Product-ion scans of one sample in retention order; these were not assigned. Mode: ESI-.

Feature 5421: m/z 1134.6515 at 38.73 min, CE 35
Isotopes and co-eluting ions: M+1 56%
436.2952 (11), 533.2675 (8), 551.3204 (9), 907.6285 (5), 1019.6786 (59), 1020.6851 (32), 1099.6469 (7), 1100.6646 (4), 1116.6757 (100), 1117.5679 (87), 1118.7101 (16)

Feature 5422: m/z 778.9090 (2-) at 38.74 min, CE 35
354.2745 (7), 457.0513 (9), 469.3685 (6), 505.5776 (18), 514.5565 (48), 515.4614 (5), 563.0394 (5), 572.0901 (7), 685.2792 (6), 694.1796 (8), 721.7520 (67), 722.6436 (13), 761.2507 (7), 770.1776 (100), 771.0872 (8), 1070.5938 (15), 1071.6195 (9), 1426.7426 (5)

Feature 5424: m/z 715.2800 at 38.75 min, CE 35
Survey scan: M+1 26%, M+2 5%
357.2119 (5), 411.1484 (4), 455.2578 (9), 467.3178 (7), 653.2729 (26), 671.3322 (55), 679.2835 (10), 697.2573 (100)

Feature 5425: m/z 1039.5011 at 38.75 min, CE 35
517.4641 (5), 656.4404 (4), 657.5007 (4), 674.4515 (11), 907.4658 (9), 924.5120 (100), 1021.5291 (30)

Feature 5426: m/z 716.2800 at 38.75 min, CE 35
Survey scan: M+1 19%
357.2816 (6), 411.1422 (4), 455.2015 (13), 467.2545 (6), 653.3367 (21), 654.4145 (7), 671.3755 (55), 672.3109 (14), 679.2765 (9), 697.3453 (100), 698.3870 (30)

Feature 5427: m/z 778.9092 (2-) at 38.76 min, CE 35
354.2940 (9), 451.3503 (4), 457.0627 (7), 469.4172 (7), 505.6586 (13), 514.5698 (52), 515.4446 (6), 563.0168 (5), 694.1799 (9), 721.5139 (36), 722.1756 (44), 761.3646 (6), 762.1623 (4), 770.1602 (100), 771.0638 (7), 914.5383 (5), 1070.5398 (16), 1071.5907 (13)

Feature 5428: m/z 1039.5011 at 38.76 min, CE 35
657.4800 (4), 675.4475 (7), 893.5668 (19), 894.5374 (10), 908.4708 (8), 911.5519 (43), 912.6157 (24), 924.7822 (14), 925.5737 (81), 926.5109 (27), 943.5132 (7), 998.5228 (11), 999.6509 (7), 1022.5078 (100), 1023.5110 (59)

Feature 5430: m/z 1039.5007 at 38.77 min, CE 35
517.4029 (5), 657.4698 (5), 674.3891 (9), 787.5809 (4), 906.6832 (4), 907.6099 (7), 924.4935 (100), 1021.4596 (28)

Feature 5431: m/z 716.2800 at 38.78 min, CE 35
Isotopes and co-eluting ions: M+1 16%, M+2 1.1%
357.2432 (5), 411.1481 (5), 455.1932 (12), 467.2509 (7), 635.2821 (4), 653.3442 (22), 654.4108 (8), 671.3332 (50), 672.3461 (14), 679.3311 (9), 697.3174 (100), 698.3469 (35)

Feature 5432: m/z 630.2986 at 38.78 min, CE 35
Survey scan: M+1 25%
370.2892 (5), 612.3483 (100)

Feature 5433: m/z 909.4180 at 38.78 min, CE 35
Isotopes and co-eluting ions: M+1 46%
405.2631 (7), 649.4283 (47), 659.4095 (29), 684.4341 (6), 710.4069 (4), 728.4945 (21), 780.4309 (19), 891.4205 (100)

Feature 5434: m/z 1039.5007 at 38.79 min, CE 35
657.3814 (5), 658.4434 (5), 675.3983 (7), 893.5454 (19), 894.5546 (15), 907.5383 (5), 908.4963 (9), 911.5294 (47), 912.5751 (25), 924.6893 (11), 925.5399 (100), 926.5137 (31), 998.5479 (11), 999.4939 (6), 1022.4724 (97), 1023.5122 (64)

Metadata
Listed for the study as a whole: food metagenome, blank sample
Instrument: LTQ-FT (Thermo Fisher Scientific)
Run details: organism: food metagenome; food: Cheeses (processed)
Study: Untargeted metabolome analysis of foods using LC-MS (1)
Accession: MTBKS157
